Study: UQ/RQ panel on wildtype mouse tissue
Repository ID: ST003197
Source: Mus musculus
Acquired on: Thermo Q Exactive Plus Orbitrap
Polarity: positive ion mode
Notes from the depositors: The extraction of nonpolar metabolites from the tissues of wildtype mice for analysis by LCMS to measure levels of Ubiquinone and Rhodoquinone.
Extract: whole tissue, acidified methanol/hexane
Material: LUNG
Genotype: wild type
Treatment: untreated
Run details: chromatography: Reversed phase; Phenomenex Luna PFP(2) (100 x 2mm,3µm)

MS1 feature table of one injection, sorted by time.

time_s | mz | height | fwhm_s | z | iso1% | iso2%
548 | 786.591 | 3.1e4 | 3 | - | - | -
548 | 961.702 | 2.8e4 | 2 | - | - | -
548 | 862.623 | 2.8e4 | 11 | - | - | -
548 | 661.446 | 2.6e4 | 3 | 1 | 62 | -
548 | 797.548 | 2.4e4 | 2 | 1 | 58 | -
548 | 968.650 | 2.4e4 | 2 | - | - | -
548 | 655.490 | 2.3e4 | 10 | - | - | -
548 | 657.514 | 2.3e4 | 4 | - | - | -
548 | 658.516 | 2.3e4 | 2 | 1 | 60 | -
548 | 701.412 | 3.3e4 | 3 | - | - | -
548 | 890.646 | 3.0e4 | 6 | - | - | -
549 | 947.744 | 4.0e4 | 2 | - | - | -
549 | 814.653 | 3.3e4 | 3 | - | - | -
549 | 969.735 | 3.1e4 | 1 | - | - | -
549 | 957.714 | 2.7e4 | 1 | - | - | -
549 | 954.765 | 2.6e4 | 2 | - | - | -
549 | 800.564 | 2.5e4 | 1 | - | - | -
550 | 969.716 | 2.8e4 | 1 | - | - | -
550 | 796.661 | 2.8e4 | 2 | - | - | -
550 | 827.606 | 3.4e4 | 8 | - | - | -
550 | 902.685 | 2.9e4 | 3 | - | - | -
550 | 777.568 | 2.3e4 | 5 | - | - | -
550 | 753.491 | 2.5e4 | 5 | - | - | -
550 | 782.574 | 2.4e4 | 5 | - | - | -
551 | 899.707 | 5.0e4 | 2 | - | - | -
551 | 673.488 | 3.7e4 | 7 | - | - | -
551 | 803.601 | 2.9e4 | 2 | - | - | -
551 | 888.742 | 2.5e4 | 1 | - | - | -
551 | 777.577 | 2.3e4 | 2 | - | - | -
551 | 953.709 | 3.4e4 | 2 | - | - | -
551 | 827.597 | 3.0e4 | 1 | - | - | -
551 | 859.674 | 2.8e4 | 2 | - | - | -
551 | 947.727 | 2.7e4 | 1 | - | - | -
551 | 793.552 | 3.2e4 | 8 | - | - | -
552 | 649.441 | 4.9e4 | 5 | - | - | -
552 | 677.475 | 4.0e4 | 7 | - | - | -
552 | 890.651 | 3.2e4 | 1 | - | - | -
552 | 853.604 | 2.6e4 | 2 | - | - | -
552 | 691.502 | 2.3e4 | 3 | - | - | -
552 | 646.615 | 2.3e4 | 2 | - | - | -
552 | 926.692 | 5.3e4 | 1 | - | - | -
552 | 616.625 | 4.6e4 | 2 | - | - | -
552 | 901.689 | 4.4e4 | 6 | - | - | -
552 | 942.732 | 3.2e4 | 2 | - | - | -
552 | 849.583 | 2.5e4 | 2 | - | - | -
552 | 705.506 | 2.4e4 | 5 | 1 | 61 | -
552 | 796.642 | 2.3e4 | 3 | - | - | -
552 | 638.615 | 2.3e4 | 5 | - | - | -
552 | 745.514 | 2.3e4 | 3 | - | - | -
552 | 872.740 | 3.3e4 | 2 | - | - | -
552 | 888.733 | 3.1e4 | 1 | - | - | -
552 | 971.748 | 2.7e4 | 12 | - | - | -
552 | 954.744 | 2.4e4 | 1 | - | - | -
553 | 679.459 | 3.3e4 | 2 | - | - | -
553 | 834.596 | 3.1e4 | 3 | - | - | -
553 | 815.639 | 2.7e4 | 6 | - | - | -
553 | 903.643 | 2.7e4 | 1 | 1 | 59 | -
553 | 818.610 | 2.5e4 | 4 | - | - | -
553 | 825.579 | 2.3e4 | 2 | 1 | 68 | -
553 | 721.485 | 2.3e4 | 3 | - | - | -
553 | 949.657 | 4.9e4 | 2 | 1 | 73 | -
553 | 813.607 | 4.4e4 | 1 | - | - | -
553 | 872.748 | 3.8e4 | 6 | - | - | -
553 | 900.669 | 2.9e4 | 4 | - | - | -
553 | 810.577 | 3.9e4 | 2 | - | - | -
553 | 814.656 | 3.5e4 | 1 | - | - | -
553 | 955.725 | 3.1e4 | 3 | 1 | 58 | -
553 | 783.585 | 3.1e4 | 2 | - | - | -
553 | 859.673 | 2.9e4 | 1 | - | - | -
553 | 890.659 | 2.9e4 | 1 | - | - | -
553 | 648.472 | 2.8e4 | 14 | - | - | -
553 | 743.437 | 2.7e4 | 8 | - | - | -
553 | 902.691 | 3.3e4 | 4 | - | - | -
553 | 849.602 | 2.4e4 | 2 | - | - | -
554 | 774.449 | 6.5e4 | 2 | - | - | -
554 | 665.460 | 5.8e4 | 38 | - | - | -
554 | 639.351 | 4.6e4 | 7 | 1 | 30 | -
554 | 757.589 | 4.1e4 | 5 | - | - | -
554 | 942.718 | 3.6e4 | 3 | - | - | -
554 | 830.641 | 3.1e4 | 11 | - | - | -
554 | 788.595 | 2.9e4 | 2 | - | - | -
554 | 957.706 | 2.9e4 | 4 | - | - | -
554 | 784.590 | 2.8e4 | 6 | - | - | -
554 | 947.748 | 3.9e4 | 2 | - | - | -
554 | 859.704 | 3.4e4 | 1 | - | - | -
554 | 961.719 | 3.3e4 | 5 | 1 | 59 | -
554 | 735.585 | 3.3e4 | 28 | - | - | -
554 | 963.734 | 3.1e4 | 2 | - | - | -
554 | 993.673 | 2.5e4 | 4 | - | - | -
554 | 812.628 | 2.4e4 | 4 | - | - | -
554 | 631.624 | 6.5e4 | 8 | - | - | -
554 | 967.669 | 4.2e4 | 1 | - | - | -
554 | 658.510 | 2.3e4 | 11 | - | - | -
555 | 951.679 | 6.8e4 | 1 | - | - | -
555 | 616.625 | 3.8e4 | 4 | - | - | -
555 | 969.733 | 3.6e4 | 3 | - | - | -
555 | 864.619 | 3.6e4 | 10 | - | - | -
555 | 635.420 | 3.3e4 | 6 | - | - | -
555 | 877.576 | 2.4e4 | 2 | - | - | -
555 | 821.592 | 2.4e4 | 3 | - | - | -
555 | 633.443 | 2.4e4 | 6 | - | - | -
555 | 814.650 | 3.6e4 | 5 | - | - | -
555 | 954.727 | 2.6e4 | 3 | - | - | -
555 | 621.441 | 5.4e4 | 5 | - | - | -
555 | 757.568 | 3.7e4 | 1 | - | - | -
555 | 761.594 | 3.4e4 | 13 | - | - | -
555 | 679.469 | 3.1e4 | 7 | - | - | -
555 | 755.566 | 2.9e4 | 4 | - | - | -
555 | 783.573 | 2.7e4 | 1 | - | - | -
555 | 751.502 | 2.3e4 | 6 | - | - | -
556 | 675.492 | 2.9e4 | 3 | - | - | -
556 | 627.591 | 2.7e4 | 1 | - | - | -
556 | 888.739 | 2.5e4 | 2 | - | - | -
556 | 621.433 | 4.4e4 | 2 | - | - | -
556 | 965.720 | 2.4e4 | 2 | - | - | -
556 | 859.701 | 3.0e4 | 1 | - | - | -
556 | 924.778 | 5.2e4 | 4 | - | - | -
557 | 631.642 | 5.8e4 | 1 | - | - | -
557 | 827.610 | 3.0e4 | 2 | - | - | -
557 | 949.664 | 5.3e4 | 7 | 1 | 71 | -
557 | 811.595 | 4.9e4 | 40 | - | - | -
557 | 947.748 | 3.1e4 | 1 | - | - | -
557 | 859.672 | 2.9e4 | 2 | - | - | -
557 | 957.712 | 2.7e4 | 2 | - | - | -
557 | 774.435 | 6.4e4 | 2 | - | - | -
557 | 941.719 | 5.5e4 | 1 | - | - | -
557 | 955.734 | 3.0e4 | 2 | - | - | -
557 | 774.572 | 2.9e4 | 3 | - | - | -
557 | 797.548 | 2.4e4 | 2 | 1 | 51 | -
557 | 753.484 | 2.3e4 | 1 | - | - | -
557 | 839.651 | 3.4e4 | 2 | - | - | -
557 | 825.574 | 2.4e4 | 1 | - | - | -
558 | 784.583 | 2.5e4 | 2 | - | - | -
559 | 743.416 | 2.4e4 | 2 | - | - | -
559 | 688.522 | 2.3e4 | 5 | - | - | -
559 | 647.472 | 6.8e4 | 32 | 1 | 39 | -
559 | 855.643 | 6.7e4 | 31 | - | - | -
559 | 953.718 | 6.1e4 | 18 | - | - | -
559 | 799.571 | 6.0e4 | 31 | 1 | 52 | -
559 | 626.586 | 6.0e4 | 36 | 1 | 46 | -
559 | 928.714 | 5.8e4 | 17 | - | - | -
559 | 889.662 | 5.6e4 | 5 | - | - | -
559 | 813.613 | 5.5e4 | 15 | - | - | -
559 | 861.623 | 5.3e4 | 16 | 1 | 51 | -
559 | 817.613 | 5.3e4 | 3 | 1 | 54 | -
559 | 731.414 | 5.3e4 | 17 | - | - | -
559 | 926.703 | 5.2e4 | 18 | - | - | -
559 | 836.576 | 5.2e4 | 65 | 1 | 78 | -
559 | 901.686 | 5.1e4 | 2 | 1 | 75 | -
559 | 701.409 | 5.1e4 | 1 | - | - | -
559 | 842.696 | 5.1e4 | 12 | - | - | -
559 | 649.441 | 5.0e4 | 13 | - | - | -
559 | 639.351 | 4.9e4 | 3 | 1 | 31 | -
559 | 619.435 | 4.9e4 | 3 | - | - | -
559 | 699.405 | 4.8e4 | 1 | - | - | -
559 | 845.621 | 4.8e4 | 5 | 1 | 73 | -
559 | 929.693 | 4.8e4 | 6 | 1 | 66 | -
559 | 872.743 | 4.7e4 | 5 | - | - | -
559 | 785.579 | 4.6e4 | 10 | - | - | -
559 | 731.541 | 4.6e4 | 26 | - | - | -
559 | 840.681 | 4.6e4 | 29 | - | - | -
559 | 792.546 | 4.5e4 | 10 | - | - | -
559 | 843.684 | 4.5e4 | 31 | - | - | -
559 | 839.646 | 4.4e4 | 1 | - | - | -
559 | 616.624 | 4.3e4 | 1 | - | - | -
559 | 810.590 | 4.3e4 | 11 | - | - | -
559 | 820.602 | 4.3e4 | 14 | - | - | -
559 | 671.469 | 4.2e4 | 13 | - | - | -
559 | 946.730 | 4.2e4 | 15 | - | - | -
559 | 683.380 | 4.1e4 | 10 | 1 | 33 | -
559 | 635.419 | 4.0e4 | 9 | - | - | -
559 | 786.600 | 4.0e4 | 11 | - | - | -
559 | 693.462 | 3.9e4 | 41 | 1 | 46 | -
559 | 756.551 | 3.9e4 | 28 | - | - | -
559 | 950.667 | 3.8e4 | 5 | - | - | -
559 | 679.465 | 3.8e4 | 4 | - | - | -
559 | 793.552 | 3.8e4 | 14 | - | - | -
559 | 829.631 | 3.8e4 | 3 | - | - | -
559 | 961.724 | 3.8e4 | 4 | 1 | 64 | 91
559 | 675.503 | 3.7e4 | 16 | - | - | -
559 | 802.603 | 3.7e4 | 41 | - | - | -
559 | 969.728 | 3.7e4 | 7 | 1 | 74 | 70
559 | 864.618 | 3.6e4 | 3 | - | - | -
559 | 618.619 | 3.4e4 | 17 | - | - | -
559 | 993.668 | 3.3e4 | 24 | 1 | 55 | 80
559 | 851.581 | 3.1e4 | 1 | 1 | 55 | -
559 | 900.658 | 3.1e4 | 1 | - | - | -
559 | 957.709 | 3.0e4 | 8 | 1 | 62 | -
559 | 977.702 | 2.9e4 | 4 | 1 | 52 | 76
559 | 798.687 | 2.9e4 | 1 | - | - | -
559 | 623.376 | 2.7e4 | 5 | - | - | -
559 | 751.500 | 2.7e4 | 3 | - | - | -
559 | 721.489 | 2.7e4 | 17 | - | - | -
559 | 782.571 | 2.6e4 | 16 | - | - | -
559 | 853.592 | 2.6e4 | 10 | - | - | -
559 | 727.410 | 2.6e4 | 17 | - | - | -
559 | 637.394 | 2.6e4 | 4 | - | - | -
559 | 968.671 | 2.5e4 | 2 | - | - | -
559 | 758.458 | 2.3e4 | 3 | - | - | -
559 | 771.606 | 2.3e4 | 3 | - | - | -
